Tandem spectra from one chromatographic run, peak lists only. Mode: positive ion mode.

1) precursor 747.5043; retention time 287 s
ProductMz | norm. int.
:--- | :---
124.9698 | 4
146.9536 | 4
184.0501 | 70
194.9805 | 10
335.2490 | 3
493.2787 | 17
494.2726 | 7
495.2907 | 16
496.2885 | 5
497.3012 | 3
565.4211 | 5
744.4988 | 5
747.5068 | 100

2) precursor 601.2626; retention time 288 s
ProductMz | norm. int.
:--- | :---
123.0095 | 2
196.9918 | 2
197.0553 | 3
211.0958 | 2
228.9799 | 3
270.9673 | 10
288.9845 | 7
301.1937 | 2
345.0023 | 4
357.1323 | 2
599.2443 | 3
599.4424 | 3
601.2632 | 100

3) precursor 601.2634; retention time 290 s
ProductMz | norm. int.
:--- | :---
97.0307 | 4
123.0103 | 3
147.0911 | 4
155.0793 | 3
198.9850 | 3
209.0604 | 5
228.9530 | 4
228.9816 | 7
255.1063 | 5
270.9669 | 5
288.9856 | 4
329.1429 | 3
345.0127 | 6
601.2617 | 100

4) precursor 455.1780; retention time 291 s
ProductMz | norm. int.
:--- | :---
137.0300 | 11
229.1275 | 5
281.1212 | 5
295.1465 | 6
455.1779 | 100

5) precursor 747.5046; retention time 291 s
ProductMz | norm. int.
:--- | :---
88.0766 | 6
184.0502 | 100
194.9795 | 14
311.2466 | 6
493.2710 | 9
494.3012 | 4
495.2827 | 8
747.5025 | 35

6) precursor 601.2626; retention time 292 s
ProductMz | norm. int.
:--- | :---
124.0555 | 4
137.0264 | 2
179.0464 | 3
201.1410 | 2
232.9780 | 3
270.9666 | 5
288.9836 | 4
297.0826 | 2
339.1310 | 2
363.1569 | 2
601.2596 | 100

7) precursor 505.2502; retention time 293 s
ProductMz | norm. int.
:--- | :---
97.0662 | 8
123.0854 | 4
176.9677 | 13
194.9816 | 100
195.9815 | 4
237.2137 | 4
269.0273 | 6
311.2464 | 46
313.2574 | 7
413.1955 | 15
414.2123 | 6
431.2189 | 5
487.2365 | 6
505.2455 | 25

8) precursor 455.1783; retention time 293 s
ProductMz | norm. int.
:--- | :---
237.0929 | 6
253.0928 | 6
367.1902 | 5
455.1797 | 100

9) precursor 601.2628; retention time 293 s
ProductMz | norm. int.
:--- | :---
124.0529 | 4
137.0692 | 4
143.0575 | 4
177.1017 | 5
209.0525 | 3
212.9835 | 4
223.0736 | 3
270.9730 | 5
295.1307 | 3
323.1307 | 3
330.1516 | 3
345.0135 | 4
599.2403 | 5
601.2637 | 100

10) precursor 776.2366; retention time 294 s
ProductMz | norm. int.
:--- | :---
167.0295 | 12
184.0497 | 20
223.0442 | 27
284.9952 | 25
299.0475 | 54
300.0488 | 17
355.0601 | 100
356.0605 | 31
357.0562 | 15
359.0186 | 53
361.0161 | 13
371.0922 | 29
429.0816 | 17
430.0843 | 12

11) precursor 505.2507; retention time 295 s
ProductMz | norm. int.
:--- | :---
97.0676 | 5
115.0029 | 4
124.0577 | 6
176.9677 | 21
194.9811 | 100
196.9884 | 5
311.2422 | 43
312.2509 | 8
313.2597 | 14
351.2465 | 5
361.2108 | 5
413.2004 | 6
487.2418 | 13
505.2476 | 31

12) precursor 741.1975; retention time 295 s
ProductMz | norm. int.
:--- | :---
149.0176 | 11
167.0307 | 32
194.9810 | 100
225.0224 | 17
226.0264 | 10
239.0787 | 26
299.0457 | 42
300.0484 | 27
359.0172 | 33
360.0193 | 12
361.0171 | 10
415.0288 | 20
549.4847 | 25
550.4862 | 10

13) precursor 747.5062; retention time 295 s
ProductMz | norm. int.
:--- | :---
123.0515 | 4
184.0499 | 100
185.0527 | 6
194.9819 | 17
195.9855 | 8
311.2371 | 4
367.1642 | 4
491.2552 | 14
497.2990 | 9
744.4915 | 5
747.5065 | 33

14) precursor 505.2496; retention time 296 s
ProductMz | norm. int.
:--- | :---
124.0556 | 6
176.9679 | 13
177.9729 | 5
194.9808 | 100
195.9832 | 8
311.2457 | 33
312.2459 | 9
313.2646 | 11
414.1896 | 4
431.2094 | 9
503.2958 | 4
505.2509 | 30

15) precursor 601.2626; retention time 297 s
ProductMz | norm. int.
:--- | :---
109.0645 | 5
123.0092 | 5
123.0476 | 4
124.0568 | 5
137.0275 | 5
177.0636 | 4
198.9391 | 6
209.0583 | 5
230.9964 | 4
270.9668 | 6
295.1328 | 4
601.2628 | 100

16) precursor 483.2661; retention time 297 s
ProductMz | norm. int.
:--- | :---
81.0311 | 6
95.0490 | 6
97.0684 | 6
98.9479 | 8
123.0095 | 8
154.9843 | 22
172.9953 | 12
239.2188 | 6
257.2291 | 6
311.2445 | 100
312.2468 | 26
313.2613 | 57
314.2631 | 12
481.2559 | 7

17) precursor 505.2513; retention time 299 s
ProductMz | norm. int.
:--- | :---
83.0482 | 5
135.0532 | 5
176.9686 | 13
194.9796 | 100
195.9859 | 5
269.0209 | 9
311.2453 | 36
312.2437 | 6
313.2615 | 53
351.2437 | 6
413.1956 | 8
414.2057 | 5
431.2144 | 8
505.2486 | 36

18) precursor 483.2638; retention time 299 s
ProductMz | norm. int.
:--- | :---
83.0474 | 4
98.9499 | 6
154.9820 | 14
172.9948 | 9
219.1914 | 4
311.2448 | 100
312.2486 | 28
313.2621 | 55
314.2607 | 10
481.2559 | 5

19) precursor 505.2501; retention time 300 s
ProductMz | norm. int.
:--- | :---
176.9691 | 24
194.9804 | 100
257.2250 | 7
311.2452 | 46
312.2491 | 11
313.2596 | 34
351.2343 | 5
413.1955 | 12
431.2066 | 8
503.3186 | 6
505.2487 | 24

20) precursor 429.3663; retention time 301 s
ProductMz | norm. int.
:--- | :---
125.0305 | 5
135.0504 | 10
150.0710 | 7
163.0852 | 11
165.0647 | 100
175.0867 | 8
177.0655 | 17
177.1029 | 6
187.0877 | 8
191.0871 | 11
205.0996 | 16
219.1145 | 10
233.1356 | 6
429.3693 | 8

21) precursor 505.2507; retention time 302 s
ProductMz | norm. int.
:--- | :---
83.0499 | 5
111.0835 | 4
139.0820 | 7
176.9678 | 25
194.9806 | 100
257.2292 | 4
269.0268 | 7
311.2464 | 43
312.2495 | 7
313.2629 | 39
314.2648 | 6
413.2010 | 10
431.2077 | 5
505.2452 | 16

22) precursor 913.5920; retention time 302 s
ProductMz | norm. int.
:--- | :---
121.0757 | 4
495.1053 | 4
657.3482 | 10
658.3540 | 4
659.3567 | 11
911.6428 | 4
913.5933 | 100

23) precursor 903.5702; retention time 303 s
ProductMz | norm. int.
:--- | :---
503.2414 | 15
537.2483 | 16
538.2534 | 46
565.2409 | 29
566.2471 | 13
581.2719 | 11
606.2509 | 9
607.2587 | 19
624.2572 | 11
625.2677 | 100
626.2697 | 42
885.5678 | 20
886.5634 | 15
903.5737 | 63

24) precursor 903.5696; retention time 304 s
ProductMz | norm. int.
:--- | :---
503.2423 | 14
521.2512 | 9
537.2449 | 18
538.2538 | 45
539.2568 | 12
565.2441 | 43
566.2464 | 16
581.2734 | 14
607.2534 | 22
625.2667 | 100
626.2695 | 36
885.5610 | 26
886.5633 | 14
903.5713 | 72

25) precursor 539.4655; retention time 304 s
ProductMz | norm. int.
:--- | :---
95.0500 | 9
109.0677 | 7
123.0870 | 6
211.1855 | 14
219.1897 | 7
229.1982 | 8
237.2025 | 14
282.2671 | 12
285.2268 | 93
286.2302 | 26
311.2451 | 100
312.2516 | 15
521.4515 | 22
522.4579 | 8

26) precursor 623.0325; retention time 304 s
ProductMz | norm. int.
:--- | :---
287.9330 | 7
290.9099 | 6
331.9432 | 14
351.9492 | 8
393.9607 | 20
413.9674 | 20
415.9631 | 14
455.9798 | 16
475.9886 | 22
477.9840 | 39
540.0032 | 100
541.0076 | 15
558.0124 | 39
623.0311 | 97

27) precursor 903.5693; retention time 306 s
ProductMz | norm. int.
:--- | :---
503.2371 | 16
521.2516 | 11
537.2492 | 18
538.2563 | 49
539.2580 | 19
565.2427 | 41
566.2483 | 15
581.2745 | 12
607.2544 | 20
625.2662 | 100
626.2669 | 36
885.5569 | 26
886.5571 | 11
903.5704 | 61

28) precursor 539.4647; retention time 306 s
ProductMz | norm. int.
:--- | :---
109.0655 | 15
121.0692 | 14
123.0117 | 11
123.0834 | 11
237.2042 | 9
282.2617 | 13
283.2674 | 7
285.2278 | 100
286.2315 | 15
311.2445 | 92
312.2483 | 16
313.2611 | 8
521.4494 | 13
522.4545 | 8

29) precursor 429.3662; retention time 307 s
ProductMz | norm. int.
:--- | :---
137.0669 | 6
149.0684 | 12
163.0854 | 16
165.0652 | 100
166.0688 | 11
175.0869 | 7
177.0665 | 19
187.0881 | 4
191.0839 | 16
205.1011 | 18
219.1173 | 9
429.3671 | 8

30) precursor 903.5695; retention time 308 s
ProductMz | norm. int.
:--- | :---
503.2386 | 14
521.2512 | 11
537.2481 | 23
538.2542 | 37
539.2579 | 15
565.2451 | 49
566.2446 | 18
581.2755 | 12
607.2576 | 23
625.2653 | 100
626.2692 | 45
885.5590 | 22
886.5612 | 15
903.5712 | 66

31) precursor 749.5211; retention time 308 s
ProductMz | norm. int.
:--- | :---
86.0587 | 2
184.0498 | 32
185.0547 | 2
219.1923 | 2
237.2040 | 2
243.0635 | 1
311.2456 | 5
495.2885 | 31
496.2908 | 11
497.3010 | 2
749.5208 | 100

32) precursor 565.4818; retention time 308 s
ProductMz | norm. int.
:--- | :---
83.0465 | 8
109.0688 | 8
121.0703 | 9
135.0881 | 12
181.0598 | 9
209.1099 | 8
219.1884 | 10
282.2651 | 11
310.2942 | 16
311.2448 | 100
312.2475 | 23
547.4711 | 11
548.4670 | 8
563.2936 | 8

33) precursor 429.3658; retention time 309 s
ProductMz | norm. int.
:--- | :---
109.0669 | 6
137.0662 | 9
139.0469 | 5
149.0688 | 15
163.0862 | 19
165.0652 | 100
166.0692 | 11
175.0852 | 7
177.0670 | 22
191.0832 | 18
201.1057 | 5
205.1011 | 19
219.1178 | 8
429.3689 | 9

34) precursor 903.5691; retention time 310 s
ProductMz | norm. int.
:--- | :---
503.2437 | 19
521.2511 | 11
537.2455 | 18
538.2557 | 36
539.2576 | 13
565.2424 | 41
566.2478 | 17
607.2549 | 23
624.2563 | 17
625.2670 | 100
626.2682 | 49
885.5568 | 37
886.5632 | 18
903.5692 | 85

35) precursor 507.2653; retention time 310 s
ProductMz | norm. int.
:--- | :---
109.0673 | 8
176.9681 | 14
194.9807 | 100
195.9850 | 5
269.0231 | 5
311.2466 | 7
313.2590 | 36
314.2639 | 8
429.3098 | 4
505.2500 | 16

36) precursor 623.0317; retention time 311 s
ProductMz | norm. int.
:--- | :---
329.9492 | 8
331.9388 | 12
333.9326 | 7
351.9468 | 11
393.9637 | 18
413.9684 | 16
415.9681 | 16
455.9803 | 13
475.9858 | 17
477.9857 | 31
540.0049 | 81
541.0126 | 7
558.0125 | 28
623.0325 | 100

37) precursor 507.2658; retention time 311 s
ProductMz | norm. int.
:--- | :---
109.0664 | 5
176.9683 | 13
194.9811 | 100
195.9854 | 5
311.2462 | 15
312.2447 | 6
313.2612 | 31
314.2666 | 5
505.2561 | 11
507.2685 | 4

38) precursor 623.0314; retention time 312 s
ProductMz | norm. int.
:--- | :---
289.9270 | 9
331.9414 | 23
351.9528 | 8
393.9599 | 19
395.9570 | 8
413.9736 | 14
415.9641 | 12
455.9873 | 23
475.9887 | 19
477.9846 | 27
540.0043 | 100
541.0046 | 10
558.0136 | 42
623.0304 | 79

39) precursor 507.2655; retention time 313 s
ProductMz | norm. int.
:--- | :---
95.0498 | 5
176.9673 | 11
194.9807 | 100
195.9845 | 4
269.0259 | 5
311.2407 | 22
312.2511 | 5
313.2605 | 43
314.2655 | 14
505.2527 | 11

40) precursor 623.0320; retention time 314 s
ProductMz | norm. int.
:--- | :---
269.9216 | 8
291.9271 | 8
331.9418 | 10
393.9608 | 21
413.9668 | 27
414.9781 | 6
415.9720 | 13
455.9790 | 13
475.9894 | 17
477.9869 | 44
540.0025 | 100
541.0058 | 18
558.0181 | 40
623.0327 | 92

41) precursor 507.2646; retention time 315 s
ProductMz | norm. int.
:--- | :---
149.1075 | 4
176.9674 | 18
194.9799 | 100
195.9837 | 6
239.2170 | 5
311.2450 | 14
312.2519 | 5
313.2606 | 65
314.2659 | 12
413.1963 | 4
429.3069 | 7
505.2486 | 18
507.2589 | 9

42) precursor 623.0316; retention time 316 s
ProductMz | norm. int.
:--- | :---
287.9358 | 10
289.9289 | 8
331.9424 | 20
349.9506 | 9
351.9477 | 7
393.9618 | 19
415.9686 | 10
455.9821 | 20
475.9870 | 20
477.9831 | 36
540.0021 | 100
541.0027 | 13
558.0157 | 32
623.0317 | 86

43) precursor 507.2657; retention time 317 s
ProductMz | norm. int.
:--- | :---
95.0514 | 4
176.9679 | 24
194.9801 | 100
269.0260 | 7
311.2445 | 17
313.2619 | 61
314.2651 | 19
413.1984 | 7
415.2107 | 4
429.3108 | 10
505.2574 | 10
507.2651 | 9

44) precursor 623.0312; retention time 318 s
ProductMz | norm. int.
:--- | :---
287.9305 | 7
331.9413 | 9
351.9478 | 7
393.9637 | 23
413.9707 | 13
414.9599 | 7
415.9663 | 11
455.9810 | 21
475.9910 | 14
477.9846 | 26
540.0034 | 100
541.0057 | 17
558.0145 | 24
623.0345 | 91

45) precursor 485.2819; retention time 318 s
ProductMz | norm. int.
:--- | :---
98.9481 | 7
154.9836 | 10
173.0018 | 6
237.0886 | 4
257.2289 | 5
311.2465 | 32
313.2605 | 100
314.2661 | 34

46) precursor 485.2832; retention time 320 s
ProductMz | norm. int.
:--- | :---
154.9848 | 14
193.0619 | 4
237.0928 | 7
311.2478 | 23
312.2515 | 7
313.2618 | 100
314.2658 | 24
315.2666 | 6

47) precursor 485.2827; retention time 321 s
ProductMz | norm. int.
:--- | :---
109.0691 | 4
154.9844 | 12
172.9968 | 5
237.0937 | 6
257.2304 | 6
311.2440 | 16
312.2492 | 7
313.2610 | 100
314.2654 | 14

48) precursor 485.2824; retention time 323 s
ProductMz | norm. int.
:--- | :---
154.9836 | 10
172.9950 | 5
239.2237 | 4
257.2283 | 5
311.2471 | 19
312.2493 | 7
313.2605 | 100
314.2654 | 20

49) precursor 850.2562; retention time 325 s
ProductMz | norm. int.
:--- | :---
223.0429 | 15
225.0240 | 9
284.9945 | 22
297.0671 | 8
299.0464 | 33
355.0592 | 100
356.0604 | 34
357.0580 | 17
359.0178 | 34
361.0149 | 9
371.0901 | 24
372.0929 | 15
429.0820 | 13
445.1112 | 7

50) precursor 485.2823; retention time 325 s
ProductMz | norm. int.
:--- | :---
85.0648 | 4
95.0490 | 4
98.9495 | 4
109.0680 | 6
154.9841 | 12
311.2429 | 26
313.2608 | 100
314.2655 | 18
315.2727 | 6

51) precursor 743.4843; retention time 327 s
ProductMz | norm. int.
:--- | :---
184.0486 | 5
194.9812 | 100
547.4702 | 12
549.4857 | 12
550.4852 | 4
741.4661 | 7
743.4812 | 9

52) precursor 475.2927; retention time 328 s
ProductMz | norm. int.
:--- | :---
123.0107 | 8
162.9504 | 4
251.0298 | 100
252.0320 | 6
307.0961 | 75
308.1021 | 11
314.2570 | 5
363.1612 | 33
419.2289 | 5
473.2462 | 6
473.3381 | 13

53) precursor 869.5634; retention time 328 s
ProductMz | norm. int.
:--- | :---
459.2183 | 4
591.2579 | 100
592.2642 | 35
593.2785 | 6
869.5658 | 98

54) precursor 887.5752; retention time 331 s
ProductMz | norm. int.
:--- | :---
531.2366 | 11
549.2505 | 8
550.2535 | 7
559.2280 | 9
560.2341 | 6
591.2584 | 100
592.2628 | 39
593.2634 | 9
608.2633 | 16
609.2720 | 47
610.2750 | 21
869.5670 | 8
870.5732 | 7
887.5706 | 19

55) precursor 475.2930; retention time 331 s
ProductMz | norm. int.
:--- | :---
91.0162 | 5
147.0884 | 5
162.9515 | 5
251.0302 | 100
252.0331 | 18
307.0977 | 90
308.0958 | 19
363.1620 | 65
364.1620 | 18
365.1651 | 4
419.2306 | 4
473.3437 | 6
475.2898 | 4

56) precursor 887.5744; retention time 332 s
ProductMz | norm. int.
:--- | :---
531.2352 | 18
532.2389 | 4
548.2388 | 4
549.2483 | 13
559.2321 | 9
591.2584 | 100
592.2640 | 43
593.2621 | 9
608.2609 | 22
609.2694 | 50
610.2747 | 20
869.5607 | 6
870.5659 | 6
887.5728 | 15

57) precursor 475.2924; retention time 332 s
ProductMz | norm. int.
:--- | :---
147.0873 | 5
174.9913 | 5
251.0297 | 100
252.0338 | 17
307.0949 | 68
308.1005 | 11
363.1635 | 53
364.1666 | 12

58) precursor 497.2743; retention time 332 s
ProductMz | norm. int.
:--- | :---
97.0696 | 5
122.0641 | 6
124.0149 | 10
197.0644 | 7
221.0633 | 7
251.1103 | 6
293.1610 | 6
295.1365 | 8
297.1112 | 7
411.2246 | 7
441.2098 | 36
495.3288 | 5
497.2752 | 100

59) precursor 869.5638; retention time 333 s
ProductMz | norm. int.
:--- | :---
531.2211 | 4
591.2600 | 96
592.2659 | 35
593.2755 | 8
869.5628 | 100

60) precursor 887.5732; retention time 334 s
ProductMz | norm. int.
:--- | :---
531.2356 | 11
532.2368 | 5
548.2417 | 6
549.2465 | 11
559.2332 | 11
560.2377 | 5
591.2604 | 100
592.2632 | 37
593.2631 | 10
608.2617 | 12
609.2689 | 41
610.2740 | 17
869.5605 | 6
887.5692 | 14

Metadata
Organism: Pseudo-nitzschia multistriata
MS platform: impact HD
Material: cells (endometabolome)
Dataset: Pseudo-nitzschia multistriata
